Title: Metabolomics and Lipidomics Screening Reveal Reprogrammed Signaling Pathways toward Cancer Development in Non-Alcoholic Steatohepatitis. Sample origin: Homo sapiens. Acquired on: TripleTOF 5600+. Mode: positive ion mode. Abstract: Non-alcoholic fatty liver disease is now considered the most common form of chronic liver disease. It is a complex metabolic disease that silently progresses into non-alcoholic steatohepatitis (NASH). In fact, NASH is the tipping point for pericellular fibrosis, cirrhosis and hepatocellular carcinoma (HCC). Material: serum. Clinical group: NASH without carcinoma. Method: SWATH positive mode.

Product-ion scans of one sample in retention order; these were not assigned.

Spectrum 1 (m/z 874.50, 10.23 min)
M/Z: 839.5245; 852.5015; 856.5510; 857.5435; 858.3231; 860.3361; 861.1360; 861.4907; 864.3139; 865.3290; 866.5322; 868.4905; 869.4969; 870.4955; 871.0062; 871.4237; 872.0864; 872.4402
Int.: 49; 72; 100; 51; 49; 52; 38; 76; 45; 69; 44; 54; 54; 44; 38; 97; 44; 61

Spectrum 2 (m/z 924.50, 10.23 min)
M/Z: 898.4987; 900.3894; 903.0992; 903.5080; 904.5294; 906.3019; 908.5730; 909.0731; 909.7731; 912.5593; 913.1556; 913.5620; 914.3013; 914.5728; 916.9610; 918.3636; 918.5547; 921.5817
Int.: 66; 61; 64; 66; 76; 90; 73; 66; 67; 61; 100; 61; 77; 65; 68; 68; 65; 86

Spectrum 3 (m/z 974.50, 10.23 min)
M/Z: 946.9405; 950.8092; 951.5368; 952.0143; 952.4618; 952.5867; 953.0977; 953.3442; 955.5905; 956.5739; 957.5352; 960.5873; 961.1074; 961.5463; 962.5435; 966.2175; 971.3847; 972.0013
Int.: 55; 49; 68; 49; 72; 54; 57; 60; 64; 51; 100; 79; 54; 72; 51; 65; 84; 64

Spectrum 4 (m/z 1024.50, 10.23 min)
M/Z: 1001.5175; 1002.1541; 1004.6112; 1005.5898; 1006.4780; 1008.6321; 1009.8802; 1011.0289; 1015.5762; 1016.1071; 1016.3843; 1016.6155; 1017.4753; 1019.6422; 1019.8906; 1021.0482; 1021.5265; 1022.5378
Int.: 28; 16; 16; 29; 16; 40; 18; 21; 16; 17; 22; 20; 15; 17; 23; 19; 100; 42

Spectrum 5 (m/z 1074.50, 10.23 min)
M/Z: 1045.6362; 1048.4071; 1053.4012; 1053.5641; 1054.8279; 1055.0959; 1055.3499; 1055.5836; 1056.2877; 1058.3770; 1063.3070; 1064.5420; 1065.0792; 1065.3304; 1065.5627; 1065.6960; 1066.5414; 1067.5770
Int.: 41; 42; 34; 41; 48; 40; 49; 40; 40; 45; 36; 45; 45; 44; 100; 39; 45; 35

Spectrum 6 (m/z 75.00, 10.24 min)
M/Z: 50.0123; 53.0020; 53.0362; 55.0536; 56.9689; 57.0532; 58.0656; 59.0517; 60.0463; 60.0810; 61.0296; 61.0390; 65.0385; 69.0448; 70.0674; 72.0441; 72.0791; 73.0690
Int.: 4; 22; 2; 18; 3; 2; 13; 100; 11; 6; 4; 18; 2; 14; 8; 3; 10; 3

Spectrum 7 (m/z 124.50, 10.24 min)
M/Z: 55.0532; 58.0644; 59.0488; 59.0719; 65.0382; 70.0649; 72.0807; 73.0650; 77.0381; 84.0810; 91.0533; 100.0739; 114.0682; 115.0673; 118.0846; 119.0895; 121.0295; 122.0918
Int.: 12; 79; 26; 17; 17; 12; 8; 9; 8; 8; 14; 7; 7; 14; 100; 8; 9; 7

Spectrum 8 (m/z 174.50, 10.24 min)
M/Z: 70.0659; 73.0665; 77.0391; 84.0795; 91.0527; 103.0528; 107.0863; 121.0276; 130.0642; 131.0699; 133.0669; 135.0447; 149.0229; 157.0952; 162.1124; 163.0412; 163.1249; 170.0979
Int.: 16; 14; 19; 17; 22; 17; 15; 19; 100; 19; 15; 35; 43; 19; 70; 23; 23; 17

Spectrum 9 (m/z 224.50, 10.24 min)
M/Z: 73.0636; 91.0543; 93.0691; 129.0684; 133.0984; 149.0220; 159.0638; 165.0584; 177.1294; 195.1152; 203.1471; 205.1581; 206.1601; 217.1052; 218.2032; 219.1748; 220.1803; 222.1140
Int.: 37; 20; 28; 20; 18; 100; 36; 26; 17; 19; 16; 59; 15; 23; 16; 21; 23; 15

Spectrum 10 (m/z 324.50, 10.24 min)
M/Z: 212.0927; 213.1002; 226.0729; 229.0975; 240.0858; 241.0934; 242.1001; 255.1122; 269.1295; 283.1050; 284.1100; 285.0912; 301.1187; 302.1153; 307.1226; 309.2249; 315.1292; 317.1133
Int.: 13; 16; 32; 11; 14; 56; 11; 26; 17; 86; 20; 12; 100; 24; 12; 23; 14; 16

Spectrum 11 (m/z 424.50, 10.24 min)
M/Z: 89.0605; 112.8959; 133.0875; 177.1144; 207.0329; 221.0878; 295.1095; 299.1383; 341.0185; 371.2285; 386.1652; 398.2535; 409.1866; 410.1912; 411.2376; 415.2620; 420.2686; 421.2267
Int.: 63; 27; 98; 45; 38; 50; 55; 51; 28; 27; 37; 36; 48; 36; 25; 100; 33; 29

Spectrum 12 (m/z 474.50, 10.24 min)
M/Z: 133.0871; 203.0712; 207.0321; 221.0866; 288.1610; 289.1646; 341.0190; 369.1223; 429.0934; 430.0902; 445.1228; 446.1242; 451.2263; 453.2139; 455.2299; 464.1934; 465.1962; 466.1957
Int.: 8; 26; 8; 9; 71; 16; 22; 9; 17; 11; 21; 8; 9; 21; 8; 100; 39; 7

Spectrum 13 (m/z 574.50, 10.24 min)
M/Z: 89.0588; 133.0854; 177.1116; 415.2518; 547.3311; 551.3060; 552.3024; 553.3090; 555.2802; 559.4685; 561.4207; 564.3476; 565.2526; 566.2870; 567.2776; 568.2762; 569.2892; 570.2924
Int.: 10; 13; 7; 4; 7; 18; 5; 11; 5; 4; 5; 8; 5; 7; 100; 27; 29; 10

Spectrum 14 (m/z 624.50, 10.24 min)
M/Z: 133.0832; 221.0825; 355.0679; 356.0647; 357.0674; 607.2668; 608.2805; 609.3021; 610.1755; 611.1830; 612.1790; 613.1816; 613.3270; 615.4407; 617.4688; 618.4715; 619.4861; 620.4915
Int.: 26; 16; 50; 20; 17; 45; 18; 17; 75; 51; 51; 18; 23; 21; 46; 19; 100; 50

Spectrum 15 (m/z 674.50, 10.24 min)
M/Z: 133.0854; 429.0881; 647.3939; 651.2993; 652.2986; 652.4107; 653.3068; 654.3076; 655.3235; 657.3398; 663.4157; 664.4101; 665.4105; 666.3740; 669.3391; 670.3751; 671.2983; 671.3712
Int.: 16; 24; 17; 100; 46; 12; 25; 14; 31; 21; 18; 19; 13; 12; 28; 15; 18; 12

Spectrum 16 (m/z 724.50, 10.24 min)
M/Z: 177.0882; 691.4144; 693.4224; 698.7869; 699.2914; 699.7800; 700.2773; 701.3711; 702.3784; 705.2565; 707.4387; 708.4404; 709.4434; 713.3938; 714.3696; 717.3691; 718.4131; 721.4170
Int.: 44; 40; 36; 53; 69; 63; 48; 83; 40; 50; 42; 100; 58; 65; 51; 60; 45; 39

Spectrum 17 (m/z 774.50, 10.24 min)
M/Z: 751.4756; 752.4686; 757.2305; 757.4163; 758.2250; 759.2255; 759.3791; 759.7615; 760.2073; 760.3724; 760.6891; 762.4168; 767.3900; 768.5040; 769.2945; 769.5093; 769.8444; 770.4714
Int.: 67; 69; 28; 56; 56; 37; 46; 46; 38; 28; 32; 41; 31; 100; 28; 29; 30; 41

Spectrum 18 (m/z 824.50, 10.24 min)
M/Z: 795.4869; 796.5071; 803.4050; 804.4808; 805.4219; 806.4678; 809.3364; 810.4904; 812.5056; 813.5146; 814.5060; 815.7075; 817.4705; 818.4796; 819.4410; 820.4472; 820.5282; 824.4901
Int.: 45; 24; 34; 15; 37; 22; 24; 30; 100; 37; 29; 14; 70; 37; 20; 23; 17; 21

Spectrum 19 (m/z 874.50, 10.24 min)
M/Z: 839.5227; 844.0505; 850.5107; 851.5321; 851.7024; 856.5383; 857.5479; 859.4666; 860.5251; 861.5118; 862.7533; 863.5186; 868.4888; 869.5175; 870.5064; 871.4335; 872.4266; 872.5464
Int.: 48; 35; 35; 36; 38; 67; 55; 51; 38; 100; 44; 43; 53; 59; 69; 93; 48; 36

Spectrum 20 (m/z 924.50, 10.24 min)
M/Z: 902.5081; 902.7015; 903.1027; 903.4897; 904.3331; 904.5571; 904.7611; 905.3636; 907.7432; 908.5666; 908.7573; 910.1003; 911.5579; 912.5524; 913.5377; 918.5466; 920.5260; 921.5408
Int.: 67; 99; 79; 75; 74; 82; 77; 99; 74; 74; 72; 72; 81; 79; 65; 77; 71; 100

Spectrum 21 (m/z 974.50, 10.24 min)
M/Z: 952.5919; 953.0985; 953.8394; 956.5646; 957.5966; 960.5973; 963.3867; 963.5743; 963.8684; 965.5940; 966.3528; 968.3984; 969.1365; 970.1115; 970.3662; 970.5844; 971.3744; 971.5859
Int.: 79; 64; 75; 79; 100; 55; 89; 57; 57; 68; 53; 64; 53; 57; 67; 63; 55; 55

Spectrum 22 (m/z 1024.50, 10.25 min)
M/Z: 997.8724; 1000.5865; 1001.5943; 1002.5877; 1002.9946; 1005.5718; 1005.8422; 1006.5532; 1007.0115; 1014.2051; 1014.4863; 1016.3724; 1016.6080; 1017.4242; 1019.8865; 1021.5123; 1021.7947; 1022.5229
Int.: 15; 20; 17; 15; 16; 14; 15; 14; 14; 15; 19; 17; 16; 17; 15; 100; 17; 47

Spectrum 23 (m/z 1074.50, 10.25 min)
M/Z: 1051.5729; 1054.2986; 1054.5826; 1054.8379; 1055.0830; 1055.3165; 1055.5864; 1059.5870; 1063.1405; 1064.3215; 1064.5935; 1064.8333; 1065.0800; 1065.5448; 1066.5592; 1067.5730; 1070.0409; 1072.8339
Int.: 38; 31; 52; 45; 36; 49; 31; 37; 34; 36; 35; 51; 50; 100; 68; 44; 35; 38

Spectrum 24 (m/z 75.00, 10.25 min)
M/Z: 51.0200; 52.0307; 53.0028; 55.0541; 56.0488; 58.0291; 58.0706; 59.0527; 60.0486; 60.0799; 61.0268; 61.0396; 61.0582; 65.0378; 69.0448; 70.0610; 71.0514; 72.0808
Int.: 3; 2; 17; 4; 3; 5; 5; 100; 10; 14; 8; 9; 2; 2; 17; 2; 2; 3

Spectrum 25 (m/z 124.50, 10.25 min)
M/Z: 55.0555; 58.0663; 59.0502; 59.0740; 65.0396; 70.0651; 72.0821; 73.0664; 77.0403; 84.0818; 86.0722; 91.0555; 108.0819; 114.0897; 118.0880; 119.0876; 120.0801; 121.0300
Int.: 7; 58; 23; 17; 11; 8; 14; 15; 5; 9; 5; 8; 8; 8; 100; 7; 6; 10

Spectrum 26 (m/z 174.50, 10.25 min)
M/Z: 70.0664; 73.0661; 84.0808; 103.0495; 120.0804; 130.0637; 131.0684; 133.0673; 135.0428; 149.0240; 156.0783; 157.0989; 159.0901; 160.0968; 161.1122; 162.1152; 163.0403; 163.1173
Int.: 12; 16; 12; 17; 13; 100; 18; 21; 43; 37; 16; 14; 12; 15; 13; 36; 12; 14

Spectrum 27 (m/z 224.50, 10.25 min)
M/Z: 73.0653; 91.0541; 93.0693; 133.0955; 147.1046; 149.0234; 159.0624; 165.0544; 199.1555; 203.0495; 203.1519; 205.1555; 207.1582; 213.1479; 217.1091; 218.2050; 219.1712; 220.1788
Int.: 34; 22; 27; 31; 26; 100; 46; 31; 25; 24; 18; 72; 32; 21; 36; 20; 28; 36

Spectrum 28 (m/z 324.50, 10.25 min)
M/Z: 59.0497; 112.8937; 211.0854; 212.0953; 213.1038; 226.0745; 227.1182; 229.1005; 240.0927; 241.0995; 242.0979; 255.1158; 283.1064; 301.1180; 302.1244; 305.1562; 309.2281; 315.1323
Int.: 25; 14; 13; 22; 20; 33; 18; 16; 23; 100; 17; 25; 84; 74; 13; 13; 20; 18

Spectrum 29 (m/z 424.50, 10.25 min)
M/Z: 89.0606; 133.0863; 177.1147; 207.0310; 221.0838; 225.0357; 295.1050; 299.1375; 341.0194; 385.1648; 387.2119; 398.1669; 398.2535; 399.2495; 409.1874; 411.2153; 415.1289; 415.2607
Int.: 58; 100; 48; 55; 53; 33; 78; 39; 39; 52; 39; 37; 53; 36; 74; 34; 40; 51

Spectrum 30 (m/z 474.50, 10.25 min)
M/Z: 203.0689; 221.0827; 281.0463; 288.1577; 289.1612; 341.0157; 342.0220; 369.1186; 429.0854; 445.1172; 446.1195; 447.1136; 451.2303; 453.2116; 459.1620; 462.1470; 464.1899; 465.1973
Int.: 32; 13; 10; 77; 20; 23; 9; 11; 18; 24; 10; 10; 10; 10; 10; 9; 100; 30

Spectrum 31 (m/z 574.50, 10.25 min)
M/Z: 89.0589; 133.0861; 365.2346; 551.3047; 553.3028; 555.2704; 557.3442; 559.3094; 559.4633; 563.2474; 563.4297; 564.2424; 564.3529; 565.2647; 567.2774; 568.2839; 569.2904; 570.3080
Int.: 7; 14; 6; 21; 10; 6; 6; 7; 6; 11; 6; 8; 12; 9; 100; 31; 20; 7

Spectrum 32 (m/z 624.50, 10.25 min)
M/Z: 133.0863; 355.0709; 356.0740; 607.2733; 608.2903; 608.3875; 609.2964; 610.1858; 611.1805; 611.3188; 612.1882; 613.1835; 613.3330; 614.3489; 615.4465; 617.4753; 619.4896; 620.4922
Int.: 25; 66; 29; 52; 18; 23; 23; 96; 63; 18; 40; 27; 17; 19; 23; 38; 100; 36

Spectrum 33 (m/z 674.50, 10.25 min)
M/Z: 177.0857; 341.0159; 355.1266; 429.0889; 647.3759; 651.2978; 652.2969; 653.2996; 655.2803; 655.3254; 657.3558; 658.2304; 658.3967; 659.3783; 662.3201; 664.3938; 669.3256; 671.2953
Int.: 26; 19; 16; 24; 18; 100; 52; 24; 18; 19; 30; 16; 15; 18; 17; 38; 24; 16

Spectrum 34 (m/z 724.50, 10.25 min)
M/Z: 691.4065; 698.7787; 699.2815; 699.7736; 701.3662; 702.3663; 707.2755; 707.4316; 708.4219; 709.4328; 713.3598; 714.3959; 715.3519; 716.3713; 717.3644; 718.4249; 721.4058; 722.4194
Int.: 25; 27; 30; 27; 60; 40; 24; 39; 68; 23; 100; 41; 29; 24; 24; 45; 25; 22

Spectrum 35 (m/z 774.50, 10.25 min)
M/Z: 735.4440; 751.4533; 752.4674; 753.4558; 757.4266; 758.2112; 759.2210; 759.3701; 760.2138; 761.3595; 761.4106; 762.4334; 765.4473; 766.4460; 767.4343; 768.4877; 769.4861; 771.4600
Int.: 36; 64; 80; 55; 41; 46; 36; 74; 68; 44; 30; 41; 31; 34; 44; 100; 32; 55

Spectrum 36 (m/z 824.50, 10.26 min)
M/Z: 795.5033; 796.4929; 803.3950; 805.4299; 806.4540; 807.4962; 808.8384; 809.4754; 810.5198; 812.5231; 813.5268; 816.4937; 817.4816; 818.1077; 818.4711; 819.3818; 819.4839; 821.4421
Int.: 32; 32; 26; 31; 32; 21; 25; 30; 17; 100; 63; 19; 82; 22; 50; 24; 18; 19

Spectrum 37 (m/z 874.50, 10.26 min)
M/Z: 758.3851; 839.5244; 848.5249; 851.5196; 852.0356; 852.4847; 856.5453; 856.9592; 857.5388; 858.5272; 861.5047; 862.5261; 865.3319; 865.7617; 869.5410; 870.5176; 871.4423; 871.8905
Int.: 29; 57; 28; 37; 30; 34; 100; 35; 61; 31; 76; 35; 31; 28; 46; 41; 48; 31

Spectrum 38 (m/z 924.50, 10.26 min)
M/Z: 901.3553; 902.2864; 902.5096; 902.7019; 902.9077; 903.1281; 905.1547; 905.9582; 907.0970; 907.2814; 911.5593; 912.5477; 912.9283; 914.4736; 917.3868; 917.5297; 918.5464; 922.9761
Int.: 33; 49; 100; 59; 58; 45; 39; 41; 42; 49; 40; 41; 34; 37; 33; 39; 38; 48

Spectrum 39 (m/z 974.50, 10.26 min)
M/Z: 947.9344; 952.8031; 953.3447; 954.5643; 955.3952; 955.5732; 956.5593; 957.2916; 958.5410; 959.5515; 960.3578; 960.5989; 961.5284; 962.5761; 963.5334; 964.3474; 971.3921; 972.3513
Int.: 63; 85; 83; 73; 72; 81; 70; 98; 100; 77; 68; 70; 85; 75; 64; 75; 62; 65

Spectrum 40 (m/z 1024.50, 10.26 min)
M/Z: 1001.5913; 1003.9757; 1005.5539; 1010.8737; 1011.1476; 1011.6003; 1012.5889; 1013.4202; 1013.5978; 1014.4144; 1015.8222; 1016.6061; 1016.8728; 1017.6046; 1018.6143; 1020.6473; 1021.5196; 1022.5020
Int.: 30; 24; 68; 22; 30; 24; 27; 22; 35; 30; 32; 25; 34; 27; 24; 23; 100; 40

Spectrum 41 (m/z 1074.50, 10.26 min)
M/Z: 1043.0527; 1050.5699; 1051.1644; 1053.8422; 1054.0602; 1054.8427; 1056.4419; 1058.1420; 1061.6244; 1064.2742; 1064.5791; 1064.8518; 1065.3213; 1065.5623; 1066.3395; 1066.5352; 1067.4545; 1070.5435
Int.: 22; 27; 24; 19; 19; 31; 19; 28; 19; 19; 25; 21; 32; 100; 19; 29; 24; 24

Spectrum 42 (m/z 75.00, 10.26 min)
M/Z: 51.0238; 53.0043; 53.0381; 54.0091; 56.0503; 58.8720; 59.0514; 60.0489; 60.0839; 61.0376; 62.0299; 65.0393; 69.0450; 70.0433; 70.0652; 72.0443; 72.0819; 73.0630
Int.: 2; 5; 6; 2; 2; 6; 100; 11; 4; 17; 1; 5; 11; 2; 6; 2; 4; 1

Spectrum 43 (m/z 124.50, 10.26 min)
M/Z: 55.0538; 58.0664; 59.0500; 59.0720; 65.0387; 67.0548; 70.0655; 72.0821; 73.0657; 84.0819; 93.0571; 107.0774; 117.0806; 118.0874; 119.0903; 121.0305; 121.0989; 122.0974
Int.: 7; 72; 19; 16; 12; 7; 8; 10; 16; 9; 13; 7; 6; 100; 7; 9; 6; 8

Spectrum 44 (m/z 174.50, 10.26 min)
M/Z: 73.0660; 79.0539; 103.0445; 105.0701; 115.0512; 117.0610; 130.0648; 131.0712; 135.0449; 135.1052; 136.0765; 149.0253; 158.0996; 160.0947; 162.1140; 163.0415; 170.0970; 171.1071
Int.: 15; 15; 21; 22; 14; 21; 100; 14; 36; 19; 18; 41; 14; 15; 49; 16; 14; 17

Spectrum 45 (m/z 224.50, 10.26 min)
M/Z: 69.0706; 73.0640; 93.0684; 119.0477; 129.0680; 143.0822; 145.1001; 149.0236; 159.0672; 165.0565; 177.0573; 205.1600; 207.1642; 209.1564; 217.1101; 219.1770; 220.1837; 222.1112
Int.: 18; 32; 30; 15; 19; 21; 18; 100; 36; 33; 31; 55; 55; 17; 21; 20; 34; 31

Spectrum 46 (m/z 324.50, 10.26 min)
M/Z: 191.0877; 212.0951; 213.1059; 226.0762; 227.1231; 240.0940; 241.0985; 242.1015; 255.1162; 283.1100; 284.1150; 285.1249; 301.1254; 302.1291; 307.1123; 309.2299; 315.1457; 317.1185
Int.: 16; 13; 12; 20; 14; 19; 62; 11; 41; 54; 13; 11; 100; 17; 13; 37; 18; 19

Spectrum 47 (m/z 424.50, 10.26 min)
M/Z: 89.0579; 112.8935; 133.0857; 207.0330; 221.0840; 295.1023; 299.1285; 341.0143; 387.1978; 398.2489; 401.2125; 405.1783; 407.1714; 409.1854; 411.2289; 415.0838; 415.2592; 420.2616
Int.: 70; 42; 84; 58; 87; 66; 34; 37; 47; 52; 46; 44; 40; 100; 36; 38; 49; 48

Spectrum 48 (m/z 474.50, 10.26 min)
M/Z: 133.0863; 147.0648; 203.0703; 221.0830; 288.1617; 289.1626; 341.0197; 342.0187; 369.1237; 429.0912; 430.0924; 445.1205; 446.1277; 453.1418; 453.2061; 459.1759; 464.1944; 465.1982
Int.: 9; 13; 36; 11; 87; 23; 36; 11; 14; 28; 12; 29; 19; 9; 16; 14; 100; 36

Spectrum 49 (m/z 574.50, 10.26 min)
M/Z: 89.0618; 133.0866; 543.2956; 551.2235; 551.3057; 553.2528; 559.4707; 562.4193; 563.2543; 563.4167; 564.3670; 565.2799; 565.3565; 567.2789; 568.2817; 569.2748; 570.2893; 571.4091
Int.: 6; 11; 6; 7; 23; 12; 6; 7; 14; 7; 9; 7; 7; 100; 34; 40; 8; 8

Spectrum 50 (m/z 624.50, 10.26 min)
M/Z: 355.0703; 356.0653; 604.3476; 607.2773; 608.3738; 610.1818; 611.1839; 611.3398; 612.1795; 613.1816; 613.3389; 615.4593; 617.4668; 618.4739; 619.3806; 619.4914; 620.3865; 620.4899
Int.: 45; 15; 17; 44; 46; 84; 63; 20; 56; 23; 15; 18; 35; 16; 13; 100; 15; 37

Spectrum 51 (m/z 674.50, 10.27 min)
M/Z: 429.0878; 649.2058; 651.2906; 652.3012; 652.4073; 653.2939; 654.3742; 655.3143; 657.2668; 657.3427; 658.3607; 661.3506; 663.4084; 664.4064; 665.4127; 667.2802; 669.3013; 671.3109
Int.: 16; 12; 100; 32; 17; 15; 13; 18; 13; 27; 13; 14; 15; 21; 14; 14; 20; 25

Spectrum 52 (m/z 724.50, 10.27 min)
M/Z: 177.0850; 691.4091; 698.7856; 699.2757; 699.7704; 701.3692; 702.3754; 707.4401; 708.4324; 709.4361; 713.3602; 714.3981; 715.3466; 716.3037; 717.3582; 718.2492; 719.2415; 722.4347
Int.: 36; 37; 26; 42; 37; 54; 53; 42; 100; 33; 73; 24; 24; 38; 62; 31; 27; 35

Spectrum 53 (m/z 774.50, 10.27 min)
M/Z: 735.4344; 736.4561; 751.4681; 752.1071; 752.4645; 757.4156; 758.2260; 758.3799; 759.2156; 759.4163; 760.2136; 760.3893; 761.4022; 762.4321; 767.3808; 768.4941; 769.5004; 770.4891
Int.: 48; 32; 51; 27; 97; 100; 42; 36; 44; 55; 31; 44; 39; 59; 29; 84; 29; 34

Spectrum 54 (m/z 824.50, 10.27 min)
M/Z: 795.4948; 796.5027; 801.5055; 803.3967; 804.4012; 805.4435; 806.4907; 807.4755; 808.3192; 810.4888; 810.6668; 812.1812; 812.5235; 813.5215; 817.4703; 818.4752; 820.5227; 822.4816
Int.: 31; 25; 15; 30; 17; 23; 22; 21; 16; 16; 16; 17; 100; 40; 70; 37; 16; 20

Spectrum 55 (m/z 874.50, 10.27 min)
M/Z: 839.5340; 850.4955; 852.5196; 853.5049; 854.5117; 856.5424; 857.5237; 858.3245; 859.4839; 860.5430; 861.5068; 862.5093; 868.5217; 869.1533; 869.5439; 871.4362; 872.3284; 872.5096
Int.: 52; 70; 67; 61; 55; 100; 59; 46; 61; 42; 85; 45; 55; 42; 44; 88; 53; 57

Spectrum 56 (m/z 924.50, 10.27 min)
M/Z: 901.7610; 902.0865; 902.1539; 902.3084; 902.5045; 902.6953; 903.5261; 904.5532; 905.3668; 907.7547; 908.3286; 909.0682; 909.9096; 910.5276; 910.7081; 910.9076; 914.5487; 919.5203
Int.: 51; 56; 64; 88; 54; 100; 68; 58; 51; 66; 56; 66; 59; 53; 83; 58; 74; 48

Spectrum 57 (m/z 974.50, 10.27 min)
M/Z: 949.3846; 950.1099; 953.0391; 953.3422; 955.4215; 956.5796; 957.5775; 958.5780; 959.6067; 961.1428; 961.5212; 962.5388; 963.5513; 963.8769; 966.3511; 967.4221; 969.4082; 969.7739
Int.: 78; 76; 57; 78; 66; 100; 78; 81; 92; 53; 53; 53; 55; 63; 59; 65; 63; 59

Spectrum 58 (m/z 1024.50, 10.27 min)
M/Z: 975.4504; 990.4042; 997.8391; 1000.5654; 1001.4055; 1001.6003; 1003.6113; 1004.7781; 1005.5241; 1012.0637; 1013.6517; 1013.8435; 1014.2913; 1016.8837; 1017.8778; 1020.8080; 1021.5139; 1022.8831
Int.: 20; 40; 28; 21; 27; 27; 27; 19; 32; 27; 25; 22; 19; 28; 26; 40; 100; 19

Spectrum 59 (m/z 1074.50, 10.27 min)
M/Z: 1052.6473; 1054.8380; 1055.0789; 1055.8204; 1056.3013; 1059.4768; 1062.6298; 1063.8220; 1064.3221; 1064.5627; 1064.6340; 1065.3333; 1065.5590; 1065.8507; 1066.5566; 1067.5315; 1069.6379; 1071.6309
Int.: 25; 44; 28; 30; 24; 24; 24; 28; 32; 24; 24; 28; 100; 32; 33; 31; 32; 26

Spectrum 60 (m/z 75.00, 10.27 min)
M/Z: 53.0041; 53.0395; 55.0414; 56.0499; 57.0515; 58.0703; 58.9991; 59.0525; 60.0490; 60.0603; 60.0815; 61.0396; 65.0410; 68.0508; 69.0455; 70.0655; 71.0515; 72.0801
Int.: 9; 3; 2; 12; 7; 4; 4; 100; 8; 2; 5; 22; 3; 6; 14; 8; 3; 5

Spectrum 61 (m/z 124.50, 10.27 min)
M/Z: 55.0544; 58.0656; 59.0489; 59.0721; 61.0396; 65.0391; 70.0650; 72.0812; 73.0654; 77.0375; 84.0810; 89.0584; 91.0551; 93.0676; 108.0844; 114.0702; 118.0870; 121.0292
Int.: 8; 67; 30; 18; 6; 12; 14; 11; 20; 10; 11; 6; 13; 7; 6; 7; 100; 10

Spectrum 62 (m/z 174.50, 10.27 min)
M/Z: 84.0802; 84.9572; 91.0544; 103.0461; 105.0666; 107.0474; 130.0630; 135.0447; 136.0864; 149.0216; 149.0966; 157.0888; 159.0748; 160.0962; 162.1116; 163.0385; 170.0936; 171.1077
Int.: 15; 16; 15; 20; 24; 20; 100; 51; 16; 47; 21; 22; 18; 20; 73; 26; 15; 23

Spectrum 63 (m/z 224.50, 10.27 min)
M/Z: 73.0634; 77.0385; 91.0549; 93.0690; 149.0225; 159.0640; 165.0551; 177.0512; 203.0504; 205.1576; 206.1598; 209.1554; 214.0863; 217.1055; 218.2092; 219.1714; 220.1838; 222.1098
Int.: 23; 18; 23; 26; 100; 25; 41; 23; 17; 57; 17; 19; 21; 21; 20; 26; 43; 37

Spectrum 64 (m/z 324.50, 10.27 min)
M/Z: 59.0500; 112.8967; 133.0904; 180.1021; 213.0980; 226.0734; 227.1219; 229.0978; 239.0876; 240.0925; 241.0980; 242.1050; 255.1133; 283.1057; 284.1132; 301.1221; 302.1223; 309.2231
Int.: 21; 19; 17; 17; 20; 48; 21; 16; 21; 33; 84; 27; 40; 97; 22; 100; 23; 54

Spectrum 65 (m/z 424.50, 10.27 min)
M/Z: 89.0586; 133.0843; 149.0199; 221.0841; 295.1044; 299.1331; 398.2492; 398.7509; 400.2989; 401.1183; 401.2221; 403.1978; 406.7648; 409.1857; 410.1866; 415.2513; 418.1930; 420.2606
Int.: 39; 100; 31; 40; 46; 41; 51; 35; 36; 43; 37; 32; 36; 93; 41; 70; 32; 35

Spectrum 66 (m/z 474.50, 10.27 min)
M/Z: 147.0670; 203.0708; 221.0816; 288.1602; 289.1640; 341.0179; 342.0240; 369.1241; 429.0870; 430.0896; 445.1190; 446.1198; 447.1201; 453.2167; 459.1773; 464.1924; 465.1951; 466.2054
Int.: 10; 26; 10; 83; 12; 28; 11; 12; 26; 10; 27; 14; 11; 14; 9; 100; 27; 9

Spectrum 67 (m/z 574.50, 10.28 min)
M/Z: 133.0867; 551.2267; 551.3038; 552.2422; 552.3171; 553.2997; 555.2481; 557.4507; 559.3633; 563.2499; 563.4291; 564.2525; 565.2726; 565.3868; 567.2799; 568.2871; 569.2847; 570.2916
Int.: 10; 8; 17; 6; 8; 9; 9; 6; 7; 13; 6; 11; 7; 7; 100; 27; 29; 9

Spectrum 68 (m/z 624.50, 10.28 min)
M/Z: 133.0855; 355.0703; 356.0704; 604.3578; 607.2740; 608.3928; 609.2759; 610.1794; 611.1848; 612.1822; 613.3207; 613.4290; 615.4405; 617.4754; 618.4724; 619.3853; 619.4900; 620.4943
Int.: 14; 34; 15; 13; 26; 15; 15; 68; 45; 38; 17; 15; 21; 50; 18; 12; 100; 40

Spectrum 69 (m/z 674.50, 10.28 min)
M/Z: 133.0836; 177.1108; 341.0182; 355.0737; 429.0896; 639.1212; 651.2985; 652.2888; 652.4265; 653.3179; 655.3029; 657.3533; 659.3758; 664.3924; 667.2908; 669.3463; 670.3167; 671.3130
Int.: 13; 18; 19; 16; 17; 15; 100; 16; 14; 29; 33; 29; 23; 20; 22; 19; 14; 13

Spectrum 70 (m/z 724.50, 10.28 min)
M/Z: 691.3976; 698.7868; 699.2806; 699.7785; 700.2823; 701.3646; 702.3711; 707.4261; 708.4453; 709.4406; 713.4011; 714.3932; 715.3649; 717.3657; 718.4340; 719.2731; 721.2563; 722.4244
Int.: 33; 32; 41; 46; 25; 28; 42; 50; 100; 53; 74; 27; 23; 46; 25; 25; 25; 31

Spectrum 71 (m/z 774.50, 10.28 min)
M/Z: 735.4454; 751.4525; 752.4639; 753.3596; 757.4069; 758.2188; 758.4514; 759.2183; 759.3823; 759.7713; 760.4261; 761.3940; 762.3879; 768.1783; 768.4732; 769.4840; 771.4053; 771.7958
Int.: 39; 70; 73; 29; 80; 77; 28; 38; 71; 29; 29; 72; 35; 31; 100; 37; 29; 42

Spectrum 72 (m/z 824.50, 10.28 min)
M/Z: 795.5055; 796.5100; 801.3823; 802.2460; 803.2991; 803.4066; 805.3864; 806.3184; 806.4645; 807.4723; 809.3071; 811.3767; 812.5200; 813.5228; 817.4752; 818.4748; 819.4789; 821.5116
Int.: 34; 18; 22; 23; 24; 21; 18; 23; 28; 21; 19; 18; 100; 50; 79; 50; 29; 20

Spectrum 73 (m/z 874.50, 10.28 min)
M/Z: 839.5114; 852.4956; 853.5203; 854.5367; 855.3141; 856.5389; 857.3126; 857.5369; 860.5277; 860.9286; 861.4987; 862.4810; 866.3379; 866.4923; 868.5203; 870.4972; 871.4908; 872.7067
Int.: 41; 96; 61; 48; 39; 100; 37; 60; 44; 48; 75; 48; 38; 50; 69; 69; 38; 43

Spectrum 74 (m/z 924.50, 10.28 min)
M/Z: 902.3011; 902.5023; 902.7112; 902.9098; 903.1003; 903.5063; 905.5593; 907.5491; 908.3040; 909.2983; 910.2599; 912.5510; 913.2549; 916.5583; 918.5329; 920.8417; 921.3177; 921.5305
Int.: 99; 93; 100; 79; 60; 69; 59; 63; 66; 58; 61; 57; 58; 69; 75; 57; 57; 69
